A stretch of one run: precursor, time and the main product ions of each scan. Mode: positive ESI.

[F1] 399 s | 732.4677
mz 674.3896 abund 41
mz 675.3912 abund 16
mz 676.4040 abund 59
mz 677.4098 abund 22
mz 730.4523 abund 568
mz 732.4675 abund 1000

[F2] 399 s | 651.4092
mz 279.1556 abund 36
mz 521.2731 abund 10
mz 593.3301 abund 37
mz 594.3356 abund 12
mz 595.3452 abund 55
mz 596.3494 abund 16
mz 649.3936 abund 433
mz 651.4093 abund 1000

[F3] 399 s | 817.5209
mz 123.0393 abund 20
mz 124.0464 abund 7
mz 137.0543 abund 15
mz 181.0838 abund 14
mz 197.0761 abund 13
mz 209.0785 abund 9
mz 211.0922 abund 9
mz 237.1082 abund 7
mz 251.1246 abund 7
mz 253.1075 abund 7
mz 253.1410 abund 9
mz 255.1204 abund 7
mz 269.1323 abund 8
mz 271.1144 abund 8
mz 279.1584 abund 14
mz 283.1154 abund 6
mz 309.1647 abund 14
mz 327.1417 abund 7
mz 351.1764 abund 11
mz 353.1923 abund 9
mz 365.1913 abund 7
mz 369.1869 abund 10
mz 385.1817 abund 8
mz 415.1974 abund 8
mz 453.2067 abund 7
mz 455.2284 abund 6
mz 459.2289 abund 9
mz 513.2635 abund 6
mz 645.4066 abund 16
mz 646.3982 abund 9
mz 674.4005 abund 7
mz 761.4585 abund 26
mz 762.4642 abund 13
mz 814.5238 abund 18
mz 815.5285 abund 11
mz 817.5220 abund 1000

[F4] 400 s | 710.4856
mz 123.0399 abund 180
mz 137.0555 abund 148
mz 195.0976 abund 209
mz 256.1338 abund 382
mz 260.0920 abund 275
mz 263.1274 abund 144
mz 282.1111 abund 194
mz 284.1287 abund 1000
mz 285.1313 abund 299
mz 286.1431 abund 245
mz 300.1239 abund 215
mz 302.1384 abund 515
mz 303.1437 abund 151
mz 312.1230 abund 188
mz 328.1157 abund 174
mz 330.1345 abund 730
mz 330.2074 abund 152
mz 331.1387 abund 151
mz 346.1281 abund 249
mz 348.1443 abund 390
mz 356.1142 abund 162
mz 356.1821 abund 150
mz 358.1299 abund 148
mz 358.2010 abund 930
mz 359.2029 abund 181
mz 374.1240 abund 667
mz 375.1284 abund 151
mz 376.1377 abund 541
mz 384.1814 abund 169
mz 386.1981 abund 837
mz 387.2027 abund 198
mz 402.1921 abund 158
mz 404.2055 abund 142
mz 430.1854 abund 249
mz 460.2715 abund 397
mz 461.2742 abund 170

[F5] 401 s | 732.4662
mz 123.0394 abund 16
mz 137.0559 abund 11
mz 195.0986 abund 10
mz 197.0774 abund 11
mz 209.0762 abund 12
mz 211.0940 abund 10
mz 237.1081 abund 9
mz 253.1024 abund 8
mz 255.1194 abund 12
mz 279.1554 abund 22
mz 329.1557 abund 9
mz 341.1562 abund 8
mz 385.1844 abund 10
mz 602.3286 abund 14
mz 674.3868 abund 36
mz 675.3926 abund 13
mz 676.4052 abund 48
mz 677.4039 abund 20
mz 730.4511 abund 376
mz 732.4661 abund 1000

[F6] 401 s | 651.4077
mz 123.0399 abund 62
mz 165.0503 abund 34
mz 177.0873 abund 24
mz 179.0993 abund 28
mz 181.0827 abund 54
mz 193.0824 abund 56
mz 195.0982 abund 38
mz 197.0781 abund 80
mz 209.0772 abund 39
mz 221.1116 abund 22
mz 225.0694 abund 25
mz 235.1311 abund 28
mz 237.1101 abund 47
mz 249.1096 abund 25
mz 251.1202 abund 22
mz 255.1212 abund 24
mz 279.1536 abund 39
mz 281.1355 abund 24
mz 293.1371 abund 27
mz 295.1511 abund 33
mz 323.1469 abund 31
mz 325.1610 abund 25
mz 329.1582 abund 50
mz 335.1446 abund 27
mz 349.1987 abund 23
mz 351.1772 abund 30
mz 365.1878 abund 27
mz 369.1834 abund 22
mz 409.2124 abund 22
mz 537.2675 abund 24
mz 593.3325 abund 106
mz 594.3345 abund 26
mz 595.3472 abund 41
mz 596.3507 abund 31
mz 649.3935 abund 970
mz 651.4077 abund 1000

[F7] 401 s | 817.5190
mz 123.0412 abund 96
mz 137.0545 abund 61
mz 138.0627 abund 40
mz 165.0490 abund 42
mz 181.0816 abund 49
mz 193.0826 abund 53
mz 195.0995 abund 57
mz 197.0786 abund 71
mz 209.0782 abund 49
mz 223.0904 abund 46
mz 237.1080 abund 37
mz 251.0912 abund 30
mz 251.1227 abund 44
mz 253.1024 abund 35
mz 253.1439 abund 30
mz 255.1187 abund 81
mz 265.1039 abund 32
mz 267.1214 abund 52
mz 311.1465 abund 40
mz 325.1614 abund 28
mz 327.1404 abund 31
mz 329.1611 abund 66
mz 351.1790 abund 28
mz 383.1654 abund 37
mz 385.1815 abund 33
mz 407.2374 abund 59
mz 408.2443 abund 32
mz 441.2135 abund 33
mz 455.2201 abund 44
mz 489.3059 abund 31
mz 761.4600 abund 36
mz 813.5308 abund 33
mz 814.5276 abund 114
mz 815.4473 abund 35
mz 815.5415 abund 70
mz 817.5198 abund 1000

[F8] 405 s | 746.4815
mz 123.0402 abund 23
mz 255.1174 abund 24
mz 663.4058 abund 40
mz 664.4121 abund 18
mz 688.4054 abund 57
mz 689.4133 abund 20
mz 690.4194 abund 57
mz 691.4154 abund 17
mz 744.4663 abund 806
mz 746.4808 abund 1000

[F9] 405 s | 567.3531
mz 123.0402 abund 254
mz 123.0779 abund 127
mz 137.0555 abund 218
mz 159.0773 abund 194
mz 173.0588 abund 208
mz 177.0883 abund 120
mz 179.0668 abund 156
mz 181.0825 abund 220
mz 187.0736 abund 502
mz 189.0905 abund 237
mz 191.0680 abund 140
mz 205.0852 abund 249
mz 207.0977 abund 122
mz 209.0784 abund 183
mz 215.0679 abund 816
mz 219.0637 abund 254
mz 223.0909 abund 115
mz 233.0798 abund 595
mz 234.0835 abund 130
mz 235.0933 abund 123
mz 243.0641 abund 279
mz 251.1255 abund 157
mz 261.0767 abund 336
mz 261.1463 abund 157
mz 263.0918 abund 172
mz 275.1259 abund 123
mz 279.0870 abund 291
mz 279.1191 abund 115
mz 289.0695 abund 137
mz 289.1436 abund 1000
mz 295.1497 abund 187
mz 307.0799 abund 163
mz 307.1523 abund 168
mz 317.1380 abund 557
mz 323.1510 abund 117
mz 325.1636 abund 215

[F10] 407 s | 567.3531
mz 115.0758 abund 115
mz 123.0403 abund 241
mz 137.0563 abund 171
mz 163.0706 abund 152
mz 173.0575 abund 126
mz 175.0736 abund 116
mz 181.0814 abund 179
mz 187.0740 abund 623
mz 191.0668 abund 219
mz 193.0827 abund 148
mz 205.0862 abund 226
mz 207.0984 abund 138
mz 209.0774 abund 140
mz 215.0703 abund 1000
mz 216.0727 abund 171
mz 223.0923 abund 137
mz 233.0797 abund 417
mz 235.0951 abund 154
mz 237.1087 abund 195
mz 243.0636 abund 467
mz 251.1249 abund 124
mz 255.1164 abund 123
mz 261.0753 abund 245
mz 261.1493 abund 232
mz 267.1187 abund 125
mz 275.1299 abund 261
mz 289.1417 abund 785
mz 290.1396 abund 111
mz 295.1498 abund 149
mz 307.1539 abund 132
mz 309.1343 abund 140
mz 317.1351 abund 391
mz 318.1414 abund 112
mz 323.1445 abund 112
mz 325.1588 abund 125
mz 363.2116 abund 114

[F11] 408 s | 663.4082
mz 123.0388 abund 9
mz 137.0554 abund 9
mz 138.0625 abund 6
mz 151.0717 abund 10
mz 181.0820 abund 7
mz 182.0795 abund 9
mz 197.0768 abund 6
mz 209.0764 abund 7
mz 223.0925 abund 7
mz 231.1349 abund 13
mz 237.1084 abund 7
mz 253.1140 abund 9
mz 255.1191 abund 8
mz 266.1484 abund 6
mz 279.1561 abund 41
mz 280.1605 abund 8
mz 307.1500 abund 13
mz 309.1670 abund 6
mz 325.1649 abund 5
mz 407.2400 abund 13
mz 408.2409 abund 6
mz 412.2090 abund 38
mz 509.3602 abund 19
mz 521.3060 abund 7
mz 533.2740 abund 15
mz 551.2821 abund 5
mz 607.3457 abund 62
mz 608.3484 abund 18
mz 609.3491 abund 7
mz 660.4508 abund 10
mz 661.4570 abund 8
mz 661.5143 abund 8
mz 663.4084 abund 1000

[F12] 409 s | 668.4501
mz 123.0406 abund 47
mz 137.0558 abund 22
mz 151.0728 abund 16
mz 179.0654 abund 15
mz 181.0831 abund 22
mz 182.0773 abund 51
mz 183.0612 abund 15
mz 195.0992 abund 15
mz 197.0779 abund 17
mz 209.0795 abund 12
mz 237.1080 abund 13
mz 251.1267 abund 17
mz 253.1173 abund 53
mz 255.1200 abund 16
mz 267.1185 abund 17
mz 271.1234 abund 14
mz 293.1324 abund 10
mz 295.1486 abund 13
mz 307.1510 abund 27
mz 309.1659 abund 19
mz 323.1483 abund 15
mz 329.1571 abund 20
mz 337.1620 abund 11
mz 338.3424 abund 15
mz 351.1798 abund 14
mz 353.1554 abund 14
mz 353.1926 abund 10
mz 363.1732 abund 13
mz 397.1878 abund 10
mz 412.2097 abund 312
mz 413.2137 abund 88
mz 509.3618 abund 114
mz 510.3666 abund 29
mz 665.4150 abund 72
mz 666.4191 abund 25
mz 668.4503 abund 1000

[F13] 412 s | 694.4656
mz 123.0396 abund 25
mz 137.0549 abund 16
mz 166.0572 abund 9
mz 179.1032 abund 12
mz 181.0810 abund 16
mz 182.0773 abund 47
mz 193.0805 abund 10
mz 195.0988 abund 14
mz 197.0758 abund 16
mz 209.0793 abund 17
mz 223.0929 abund 14
mz 235.1282 abund 9
mz 237.1085 abund 19
mz 253.1169 abund 47
mz 255.1195 abund 14
mz 271.1233 abund 10
mz 277.1376 abund 10
mz 295.1535 abund 17
mz 307.1542 abund 11
mz 313.1596 abund 15
mz 329.1591 abund 15
mz 341.1549 abund 9
mz 385.1810 abund 10
mz 387.1989 abund 10
mz 412.2097 abund 230
mz 413.2137 abund 52
mz 414.2164 abund 10
mz 421.1819 abund 13
mz 423.1991 abund 9
mz 535.3743 abund 92
mz 536.3782 abund 38
mz 537.3813 abund 9
mz 636.3801 abund 13
mz 691.4384 abund 145
mz 692.4465 abund 79
mz 694.4659 abund 1000

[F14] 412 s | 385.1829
mz 95.0471 abund 63
mz 95.0846 abund 67
mz 97.0613 abund 50
mz 109.0631 abund 87
mz 111.0421 abund 59
mz 121.0602 abund 339
mz 122.0646 abund 51
mz 123.0391 abund 551
mz 125.0180 abund 78
mz 135.0764 abund 64
mz 136.0809 abund 51
mz 137.0559 abund 172
mz 138.0651 abund 58
mz 163.0699 abund 70
mz 164.0799 abund 177
mz 165.0466 abund 98
mz 179.0656 abund 87
mz 179.1039 abund 111
mz 181.0804 abund 230
mz 183.0614 abund 385
mz 184.0658 abund 56
mz 193.0836 abund 80
mz 195.0985 abund 200
mz 197.0782 abund 161
mz 219.0953 abund 57
mz 221.1140 abund 71
mz 223.0909 abund 148
mz 235.1297 abund 50
mz 237.1088 abund 204
mz 251.1243 abund 69
mz 253.1045 abund 178
mz 255.1174 abund 1000
mz 256.1218 abund 120
mz 311.1509 abund 51
mz 383.1715 abund 86
mz 383.2014 abund 126

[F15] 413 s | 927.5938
mz 91.0396 abund 9
mz 123.0400 abund 9
mz 125.0205 abund 6
mz 137.0555 abund 8
mz 151.0717 abund 24
mz 183.0616 abund 7
mz 195.0988 abund 9
mz 219.1226 abund 51
mz 237.1102 abund 10
mz 253.1385 abund 9
mz 266.1464 abund 44
mz 267.1512 abund 7
mz 279.1554 abund 39
mz 280.1588 abund 9
mz 291.1419 abund 8
mz 347.2072 abund 30
mz 353.1512 abund 7
mz 360.2130 abund 17
mz 407.2408 abund 165
mz 408.2429 abund 44
mz 409.2456 abund 9
mz 488.2970 abund 10
mz 501.2224 abund 9
mz 502.2318 abund 7
mz 535.3239 abund 18
mz 597.4465 abund 7
mz 616.3820 abund 158
mz 617.3875 abund 64
mz 618.3932 abund 12
mz 663.4112 abund 42
mz 664.4174 abund 18
mz 706.4339 abund 9
mz 925.4620 abund 7
mz 925.5812 abund 7
mz 925.6268 abund 9
mz 927.5942 abund 1000

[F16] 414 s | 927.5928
mz 91.0375 abund 11
mz 123.0389 abund 13
mz 137.0558 abund 6
mz 151.0706 abund 24
mz 166.0938 abund 6
mz 181.0802 abund 8
mz 195.1000 abund 9
mz 209.0748 abund 8
mz 219.1220 abund 52
mz 237.1066 abund 5
mz 251.1245 abund 5
mz 266.1485 abund 39
mz 267.1187 abund 5
mz 279.1538 abund 38
mz 291.1420 abund 6
mz 323.1430 abund 6
mz 347.2097 abund 27
mz 348.2039 abund 5
mz 360.2094 abund 12
mz 361.2244 abund 5
mz 369.1844 abund 5
mz 407.2400 abund 173
mz 408.2401 abund 42
mz 488.2906 abund 11
mz 616.3827 abund 157
mz 617.3837 abund 42
mz 618.3903 abund 16
mz 663.4070 abund 35
mz 664.4105 abund 14
mz 925.6156 abund 14
mz 927.5918 abund 1000

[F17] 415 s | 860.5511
mz 804.4882 abund 27
mz 805.4923 abund 11
mz 858.5362 abund 79
mz 860.5515 abund 1000

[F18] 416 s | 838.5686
mz 310.1434 abund 81
mz 328.1556 abund 82
mz 338.1378 abund 206
mz 340.1533 abund 91
mz 356.1488 abund 362
mz 357.1515 abund 84
mz 358.1606 abund 92
mz 366.1334 abund 55
mz 374.1571 abund 229
mz 384.1425 abund 526
mz 385.1454 abund 114
mz 402.1551 abund 1000
mz 403.1586 abund 254
mz 404.1642 abund 69
mz 412.2130 abund 130
mz 420.1646 abund 352
mz 421.1685 abund 76
mz 430.1487 abund 176
mz 430.2206 abund 81
mz 431.1503 abund 59
mz 440.2057 abund 172
mz 441.2089 abund 81
mz 448.1610 abund 528
mz 449.1651 abund 97
mz 458.2169 abund 475
mz 459.2202 abund 160
mz 476.2285 abund 129
mz 486.2827 abund 57
mz 504.2246 abund 230
mz 505.2307 abund 56
mz 514.2811 abund 370
mz 515.2820 abund 119
mz 532.2932 abund 96
mz 578.2990 abund 68
mz 588.3539 abund 91
mz 634.3599 abund 112

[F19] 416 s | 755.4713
mz 123.0406 abund 27
mz 137.0562 abund 11
mz 181.0846 abund 14
mz 191.0631 abund 8
mz 193.0834 abund 14
mz 197.0779 abund 13
mz 209.0777 abund 13
mz 237.1066 abund 8
mz 239.0725 abund 7
mz 253.1053 abund 16
mz 253.1367 abund 8
mz 255.1204 abund 14
mz 257.0759 abund 13
mz 279.1591 abund 8
mz 295.1503 abund 8
mz 301.0720 abund 14
mz 309.1667 abund 8
mz 319.0800 abund 15
mz 329.1427 abund 8
mz 331.1520 abund 8
mz 339.1360 abund 7
mz 357.1387 abund 8
mz 359.1555 abund 9
mz 375.1390 abund 9
mz 381.1900 abund 7
mz 385.1829 abund 9
mz 395.1730 abund 9
mz 397.1808 abund 8
mz 403.2113 abund 10
mz 425.2161 abund 8
mz 431.2056 abund 9
mz 699.4082 abund 33
mz 700.4113 abund 17
mz 753.3873 abund 8
mz 753.4516 abund 26
mz 755.4719 abund 1000

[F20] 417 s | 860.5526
mz 802.4749 abund 12
mz 804.4888 abund 30
mz 805.4927 abund 11
mz 858.5369 abund 371
mz 860.5526 abund 1000

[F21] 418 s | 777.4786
mz 123.0405 abund 10
mz 137.0545 abund 5
mz 181.0843 abund 9
mz 193.0818 abund 8
mz 197.0759 abund 9
mz 209.0774 abund 11
mz 237.1091 abund 7
mz 239.1263 abund 6
mz 255.1203 abund 11
mz 267.1191 abund 6
mz 269.1338 abund 6
mz 279.1583 abund 8
mz 285.1308 abund 6
mz 295.1515 abund 5
mz 327.1426 abund 6
mz 341.1585 abund 8
mz 369.1866 abund 6
mz 403.1959 abund 7
mz 459.2174 abund 6
mz 647.3380 abund 9
mz 649.3550 abund 5
mz 665.3481 abund 7
mz 721.4135 abund 48
mz 722.4160 abund 21
mz 723.4295 abund 40
mz 724.4329 abund 14
mz 775.4215 abund 6
mz 777.4792 abund 1000

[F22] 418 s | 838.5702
mz 123.0401 abund 170
mz 197.0777 abund 129
mz 310.1445 abund 322
mz 328.1548 abund 180
mz 338.1372 abund 497
mz 340.1555 abund 128
mz 356.1487 abund 570
mz 357.1551 abund 126
mz 374.1617 abund 277
mz 382.1278 abund 132
mz 384.1431 abund 626
mz 384.2180 abund 196
mz 385.1508 abund 153
mz 400.1405 abund 189
mz 402.1570 abund 1000
mz 403.1566 abund 145
mz 412.2131 abund 328
mz 420.1637 abund 340
mz 428.1372 abund 171
mz 430.1511 abund 229
mz 430.2249 abund 205
mz 438.1894 abund 134
mz 439.1958 abund 137
mz 440.2081 abund 391
mz 448.1581 abund 394
mz 456.2015 abund 255
mz 458.2197 abund 615
mz 459.2232 abund 207
mz 476.2281 abund 143
mz 486.2850 abund 333
mz 504.2267 abund 254
mz 514.2789 abund 597
mz 515.2843 abund 255
mz 558.2718 abund 150
mz 560.3558 abund 134
mz 588.3575 abund 167

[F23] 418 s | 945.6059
mz 123.0391 abund 23
mz 137.0537 abund 12
mz 179.0644 abund 8
mz 181.0813 abund 9
mz 193.0831 abund 10
mz 207.0990 abund 8
mz 211.0903 abund 9
mz 223.0958 abund 16
mz 251.1242 abund 9
mz 253.1040 abund 19
mz 255.1236 abund 12
mz 267.1218 abund 8
mz 279.1198 abund 7
mz 311.1516 abund 9
mz 325.1667 abund 13
mz 341.1584 abund 13
mz 349.1980 abund 8
mz 407.2352 abund 10
mz 415.1981 abund 9
mz 416.2020 abund 8
mz 439.1942 abund 9
mz 459.2161 abund 8
mz 471.2239 abund 12
mz 513.2687 abund 13
mz 515.2480 abund 8
mz 525.2360 abund 7
mz 533.2477 abund 7
mz 555.2825 abund 11
mz 616.3857 abund 11
mz 617.3981 abund 8
mz 779.4957 abund 7
mz 889.5319 abund 10
mz 941.6020 abund 15
mz 942.6179 abund 43
mz 943.6168 abund 27
mz 945.6061 abund 1000

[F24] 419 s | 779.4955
mz 721.4174 abund 24
mz 722.4161 abund 10
mz 723.4331 abund 43
mz 724.4332 abund 17
mz 777.4810 abund 430
mz 779.4963 abund 1000

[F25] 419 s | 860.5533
mz 123.0412 abund 16
mz 137.0581 abund 9
mz 181.0836 abund 9
mz 193.0849 abund 5
mz 195.0998 abund 6
mz 197.0757 abund 9
mz 209.0777 abund 9
mz 211.0926 abund 5
mz 237.1119 abund 8
mz 253.1103 abund 5
mz 255.1192 abund 6
mz 279.1558 abund 6
mz 311.1458 abund 6
mz 325.1611 abund 6
mz 443.2296 abund 5
mz 459.2242 abund 7
mz 730.4161 abund 5
mz 802.4811 abund 8
mz 804.4931 abund 30
mz 805.4894 abund 18
mz 858.5387 abund 210
mz 860.5541 abund 1000

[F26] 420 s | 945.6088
mz 113.0596 abund 13
mz 123.0412 abund 28
mz 137.0547 abund 23
mz 164.0809 abund 16
mz 181.0831 abund 28
mz 193.0823 abund 14
mz 195.1008 abund 21
mz 196.1010 abund 14
mz 197.0748 abund 14
mz 209.0745 abund 13
mz 221.1134 abund 12
mz 223.0936 abund 13
mz 237.1100 abund 13
mz 239.1274 abund 12
mz 267.1172 abund 17
mz 271.1114 abund 18
mz 279.1568 abund 13
mz 293.1356 abund 12
mz 295.1543 abund 25
mz 309.1707 abund 13
mz 311.1484 abund 12
mz 369.1848 abund 13
mz 407.2439 abund 13
mz 411.1989 abund 12
mz 439.2345 abund 13
mz 455.2231 abund 12
mz 484.2651 abund 12
mz 527.2451 abund 15
mz 545.2741 abund 12
mz 889.5394 abund 18
mz 890.5334 abund 20
mz 941.6072 abund 30
mz 942.6185 abund 37
mz 943.4601 abund 12
mz 943.6505 abund 14
mz 945.6077 abund 1000

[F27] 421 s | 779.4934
mz 279.1561 abund 13
mz 721.4152 abund 41
mz 722.4163 abund 14
mz 723.4309 abund 35
mz 724.4333 abund 16
mz 777.4790 abund 633
mz 779.4941 abund 1000

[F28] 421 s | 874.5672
mz 816.4900 abund 29
mz 818.5001 abund 25
mz 872.5534 abund 988
mz 874.5673 abund 1000

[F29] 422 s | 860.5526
mz 123.0391 abund 58
mz 137.0545 abund 75
mz 165.0498 abund 31
mz 181.0817 abund 42
mz 195.0992 abund 47
mz 197.0770 abund 65
mz 209.0794 abund 62
mz 223.0945 abund 24
mz 237.1120 abund 28
mz 253.1048 abund 46
mz 255.1184 abund 56
mz 267.1182 abund 39
mz 279.1589 abund 33
mz 281.1361 abund 29
mz 295.1519 abund 27
mz 297.1335 abund 19
mz 311.1810 abund 22
mz 313.1617 abund 23
mz 329.1525 abund 29
mz 381.1932 abund 24
mz 385.1883 abund 22
mz 407.2391 abund 34
mz 409.2182 abund 26
mz 459.2258 abund 30
mz 471.2110 abund 21
mz 481.2483 abund 20
mz 483.2589 abund 23
mz 499.2588 abund 33
mz 501.2699 abund 23
mz 517.2613 abund 24
mz 535.3157 abund 22
mz 804.4891 abund 35
mz 857.1986 abund 19
mz 857.5919 abund 24
mz 858.5384 abund 171
mz 860.5520 abund 1000

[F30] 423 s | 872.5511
mz 123.0402 abund 9
mz 137.0564 abund 6
mz 181.0829 abund 6
mz 209.0765 abund 5
mz 455.2219 abund 6
mz 816.4877 abund 34
mz 817.4911 abund 13
mz 818.5045 abund 19
mz 819.5045 abund 8
mz 872.5502 abund 1000

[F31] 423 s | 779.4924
mz 123.0395 abund 12
mz 137.0548 abund 8
mz 181.0844 abund 10
mz 195.0995 abund 5
mz 209.0786 abund 6
mz 221.1123 abund 8
mz 223.0940 abund 6
mz 237.1092 abund 10
mz 255.1194 abund 7
mz 351.1760 abund 8
mz 649.3528 abund 11
mz 721.4127 abund 5
mz 723.4251 abund 36
mz 724.4362 abund 15
mz 725.4374 abund 5
mz 777.4750 abund 101
mz 779.4923 abund 1000

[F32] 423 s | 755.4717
mz 121.0602 abund 6
mz 123.0401 abund 15
mz 137.0557 abund 6
mz 181.0800 abund 9
mz 193.0814 abund 6
mz 197.0772 abund 8
mz 209.0764 abund 8
mz 211.0934 abund 6
mz 223.0920 abund 6
mz 229.0858 abund 9
mz 237.1087 abund 9
mz 253.1025 abund 6
mz 255.1231 abund 7
mz 257.0800 abund 34
mz 267.1160 abund 6
mz 275.0895 abund 7
mz 303.0806 abund 9
mz 303.1595 abund 8
mz 321.0941 abund 10
mz 331.1541 abund 21
mz 349.1608 abund 7
mz 359.1477 abund 8
mz 377.1566 abund 6
mz 377.2285 abund 7
mz 381.1894 abund 6
mz 397.1794 abund 6
mz 405.2276 abund 18
mz 406.2275 abund 7
mz 433.2197 abund 12
mz 455.2259 abund 6
mz 507.2935 abund 6
mz 699.4084 abund 46
mz 700.4085 abund 20
mz 701.4120 abund 6
mz 753.4541 abund 11
mz 755.4706 abund 1000

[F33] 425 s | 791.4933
mz 661.3571 abund 6
mz 735.4301 abund 45
mz 736.4324 abund 19
mz 791.4934 abund 1000

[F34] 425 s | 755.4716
mz 123.0403 abund 13
mz 179.0659 abund 7
mz 181.0822 abund 6
mz 184.0720 abund 5
mz 209.0760 abund 7
mz 221.1145 abund 7
mz 237.1100 abund 8
mz 253.1037 abund 10
mz 255.1194 abund 5
mz 295.1506 abund 5
mz 303.1599 abund 6
mz 309.1651 abund 5
mz 329.1555 abund 6
mz 351.1760 abund 6
mz 381.1897 abund 6
mz 385.1830 abund 6
mz 397.1800 abund 6
mz 625.3337 abund 7
mz 699.4069 abund 39
mz 700.4154 abund 16
mz 701.4250 abund 6
mz 753.4547 abund 21
mz 755.4713 abund 1000

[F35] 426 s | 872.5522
mz 121.0607 abund 12
mz 123.0403 abund 14
mz 137.0565 abund 20
mz 151.0724 abund 12
mz 181.0823 abund 20
mz 193.0797 abund 18
mz 195.0945 abund 16
mz 196.1063 abund 15
mz 197.0755 abund 25
mz 223.0915 abund 19
mz 237.1114 abund 13
mz 253.0975 abund 22
mz 267.1209 abund 14
mz 295.1466 abund 13
mz 307.1488 abund 15
mz 309.1270 abund 12
mz 341.1562 abund 17
mz 367.1728 abund 14
mz 369.1868 abund 13
mz 383.1997 abund 14
mz 385.1815 abund 12
mz 397.1783 abund 16
mz 415.1879 abund 12
mz 439.2259 abund 16
mz 441.2097 abund 15
mz 443.2282 abund 16
mz 459.2194 abund 12
mz 471.2295 abund 13
mz 513.2386 abund 15
mz 557.2930 abund 15
mz 619.4153 abund 13
mz 791.4916 abund 75
mz 792.4927 abund 26
mz 816.4814 abund 33
mz 817.5092 abund 22
mz 872.5510 abund 1000

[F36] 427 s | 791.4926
mz 661.3546 abund 7
mz 735.4293 abund 49
mz 736.4330 abund 18
mz 791.4926 abund 1000

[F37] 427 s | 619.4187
mz 123.0402 abund 49
mz 137.0557 abund 32
mz 153.0489 abund 10
mz 181.0823 abund 13
mz 183.0627 abund 16
mz 193.0834 abund 14
mz 197.0741 abund 18
mz 209.0771 abund 31
mz 223.0968 abund 17
mz 235.1306 abund 16
mz 237.1090 abund 18
mz 251.1256 abund 17
mz 253.1037 abund 10
mz 253.1378 abund 12
mz 255.1173 abund 15
mz 265.1037 abund 11
mz 267.1206 abund 14
mz 269.1341 abund 13
mz 283.1173 abund 11
mz 305.1347 abund 18
mz 307.1490 abund 10
mz 309.1637 abund 10
mz 313.1598 abund 22
mz 325.1603 abund 10
mz 329.1583 abund 26
mz 351.1762 abund 11
mz 477.9851 abund 12
mz 540.0071 abund 25
mz 548.2953 abund 13
mz 563.3552 abund 43
mz 564.3580 abund 11
mz 616.4802 abund 13
mz 617.3348 abund 11
mz 617.4037 abund 108
mz 617.5102 abund 23
mz 619.4194 abund 1000

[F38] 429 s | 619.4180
mz 109.0615 abund 20
mz 123.0400 abund 52
mz 137.0570 abund 37
mz 138.0624 abund 24
mz 153.0514 abund 23
mz 179.0668 abund 25
mz 181.0811 abund 52
mz 193.0809 abund 39
mz 195.0984 abund 38
mz 197.0764 abund 63
mz 209.0788 abund 40
mz 211.0921 abund 27
mz 221.0789 abund 19
mz 223.0909 abund 26
mz 237.1056 abund 29
mz 253.1019 abund 21
mz 253.1382 abund 29
mz 255.1183 abund 57
mz 265.1045 abund 20
mz 267.1202 abund 30
mz 283.1140 abund 26
mz 305.1327 abund 20
mz 311.1477 abund 23
mz 313.1627 abund 53
mz 325.1619 abund 20
mz 329.1566 abund 57
mz 335.1893 abund 21
mz 349.1930 abund 31
mz 365.1942 abund 26
mz 540.0045 abund 31
mz 563.3542 abund 43
mz 565.3665 abund 36
mz 617.3420 abund 37
mz 617.4037 abund 178
mz 617.5467 abund 21
mz 619.4178 abund 1000

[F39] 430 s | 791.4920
mz 123.0410 abund 9
mz 137.0556 abund 7
mz 209.0769 abund 6
mz 211.0913 abund 5
mz 255.1201 abund 6
mz 279.1552 abund 6
mz 661.3555 abund 14
mz 662.3582 abund 6
mz 735.4273 abund 52
mz 736.4337 abund 21
mz 737.4291 abund 6
mz 791.4913 abund 1000

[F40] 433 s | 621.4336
mz 122.0969 abund 19
mz 123.0397 abund 45
mz 137.0564 abund 38
mz 163.0712 abund 38
mz 164.0785 abund 26
mz 181.0821 abund 33
mz 193.0800 abund 23
mz 197.0778 abund 22
mz 209.0792 abund 38
mz 223.0868 abund 20
mz 233.1142 abund 15
mz 235.1284 abund 16
mz 237.1100 abund 36
mz 253.1004 abund 18
mz 255.1170 abund 31
mz 265.1361 abund 22
mz 279.1213 abund 19
mz 283.1159 abund 17
mz 291.1161 abund 16
mz 297.1570 abund 15
mz 309.1267 abund 24
mz 309.1704 abund 16
mz 313.1687 abund 20
mz 323.1425 abund 27
mz 329.1602 abund 42
mz 341.1585 abund 15
mz 345.1575 abund 15
mz 351.1842 abund 16
mz 352.1800 abund 15
mz 367.1728 abund 17
mz 540.0092 abund 23
mz 565.3684 abund 45
mz 566.3698 abund 16
mz 619.3292 abund 24
mz 619.4257 abund 279
mz 621.4336 abund 1000

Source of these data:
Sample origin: Tausonia pullulans
Instrument: impact HD
Preparation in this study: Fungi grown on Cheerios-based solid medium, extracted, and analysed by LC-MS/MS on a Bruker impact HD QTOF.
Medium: Cheerios-based medium
Material: fungal culture extract
Dataset: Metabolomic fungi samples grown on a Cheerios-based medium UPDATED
